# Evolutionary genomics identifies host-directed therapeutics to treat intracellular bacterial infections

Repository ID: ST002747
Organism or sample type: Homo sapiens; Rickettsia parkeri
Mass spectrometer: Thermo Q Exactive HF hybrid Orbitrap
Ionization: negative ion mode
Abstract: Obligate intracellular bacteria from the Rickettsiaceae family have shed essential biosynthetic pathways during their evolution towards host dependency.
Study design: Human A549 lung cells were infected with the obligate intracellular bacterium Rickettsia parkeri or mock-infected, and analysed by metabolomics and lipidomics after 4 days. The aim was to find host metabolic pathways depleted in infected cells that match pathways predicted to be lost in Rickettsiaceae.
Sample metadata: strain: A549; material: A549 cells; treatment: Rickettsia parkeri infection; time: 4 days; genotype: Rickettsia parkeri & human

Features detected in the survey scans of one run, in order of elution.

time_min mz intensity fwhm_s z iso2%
9.58 190.9707 1.6e5 4 - -
9.58 233.9299 1.3e5 11 - -
9.58 334.1257 1.1e5 2 - -
9.58 122.0247 1.1e5 19 - -
9.58 191.0287 9.4e4 5 - -
9.59 205.0352 1.1e5 20 - -
9.59 403.5558 1.0e5 6 - -
9.59 377.0129 1.6e5 10 - -
9.59 663.0487 1.2e5 3 - -
9.60 362.0508 1.3e6 4 1 -
9.60 96.9875 8.1e5 2 - -
9.60 225.0993 3.7e5 3 - -
9.60 323.0763 9.6e4 3 - -
9.61 247.0572 1.0e6 3 1 -
9.61 370.9788 6.4e5 6 - -
9.61 380.9395 3.4e5 5 - -
9.61 345.0340 3.0e5 3 - -
9.61 364.0822 1.6e5 3 - -
9.61 229.0464 1.4e5 3 - -
9.61 278.9935 9.9e4 4 - -
9.62 254.9911 2.5e5 3 - -
9.63 435.1192 3.6e5 2 - -
9.63 352.9681 2.5e5 4 - -
9.63 244.1414 2.2e5 2 - -
9.64 89.0244 1.2e6 3 - -
9.64 664.1181 6.5e5 3 1 -
9.64 754.3608 5.5e5 2 2 -
9.64 266.0884 1.8e5 2 - -
9.64 356.0155 1.7e5 2 - -
9.64 91.0002 1.1e5 5 - -
9.64 552.9535 2.9e5 5 - -
9.64 518.0681 1.5e5 2 - -
9.65 327.0100 2.9e5 5 - -
9.65 91.0057 1.8e5 6 - -
9.65 451.0498 1.5e5 3 - -
9.66 64.7560 3.8e5 4 - -
9.66 64.7571 3.0e5 4 - -
9.66 229.9371 2.4e5 15 - -
9.66 437.0608 2.3e5 2 - -
9.66 78.9575 1.8e5 3 - -
9.66 427.0051 1.7e5 4 - -
9.66 442.0887 1.7e5 4 - -
9.66 358.9475 1.7e5 5 - -
9.66 233.9357 1.2e5 11 - -
9.66 540.0657 1.0e5 5 - -
9.66 191.0704 1.0e5 3 - -
9.66 617.0297 7.7e5 3 1 5
9.66 779.0828 2.2e5 2 - -
9.66 288.9873 1.8e5 6 - -
9.66 170.9910 1.1e5 18 - -
9.66 89.2503 1.0e5 5 - -
9.66 541.0344 9.4e4 3 - -
9.67 378.9812 2.1e5 5 - -
9.67 715.0066 1.4e5 3 - -
9.67 638.0424 1.0e5 5 - -
9.68 96.9527 5.0e5 7 - -
9.68 90.9883 2.2e5 5 - -
9.68 476.9585 2.2e5 5 - -
9.68 574.9355 1.6e5 6 - -
9.68 318.0942 1.2e5 3 - -
9.68 216.1353 6.2e5 3 1 -
9.68 348.0011 3.3e5 3 - -
9.69 274.1521 1.7e5 3 - -
9.69 190.9735 1.1e5 8 - -
9.70 382.5505 3.7e5 7 2 -
9.70 314.9055 2.3e5 4 - -
9.70 289.0330 1.9e5 5 - -
9.70 126.9049 7.9e5 33 - -
9.70 343.0914 5.0e5 2 1 -
9.70 308.0055 1.6e5 9 - -
9.70 387.0103 9.2e4 5 - -
9.71 405.9823 1.5e5 3 - -
9.71 394.0591 1.5e5 3 - -
9.71 191.0093 9.4e4 9 - -
9.72 246.0730 1.7e5 3 - -
9.73 355.0883 3.0e5 3 1 -
9.73 730.1824 2.0e5 3 1 -
9.73 210.0285 8.3e5 10 1 -
9.73 632.2050 5.5e5 3 1 8
9.73 211.0836 1.0e5 3 - -
9.74 246.1459 2.9e5 3 1 -
9.74 230.1257 2.1e5 6 - -
9.74 282.1208 1.3e5 3 - -
9.75 540.0536 1.1e6 3 1 -
9.75 711.0914 4.3e5 2 2 -
9.75 662.6042 2.8e5 2 - -
9.75 218.0669 2.5e5 4 1 -
9.75 398.1304 2.4e5 3 1 -
9.75 73.5679 2.3e5 3 - -
9.75 195.0509 2.1e5 11 - -
9.75 320.0623 1.9e5 14 - -
9.75 73.5693 1.4e5 3 - -
9.75 708.1082 1.3e5 3 - -
9.75 430.2056 9.8e4 3 - -
9.76 391.1472 1.2e5 3 - -
9.77 134.0472 6.3e5 6 - -
9.77 858.0567 2.6e5 4 1 -
9.77 209.0302 1.1e5 12 - -
9.78 61.9882 3.9e5 24 - -
9.78 302.1470 2.0e5 3 - -
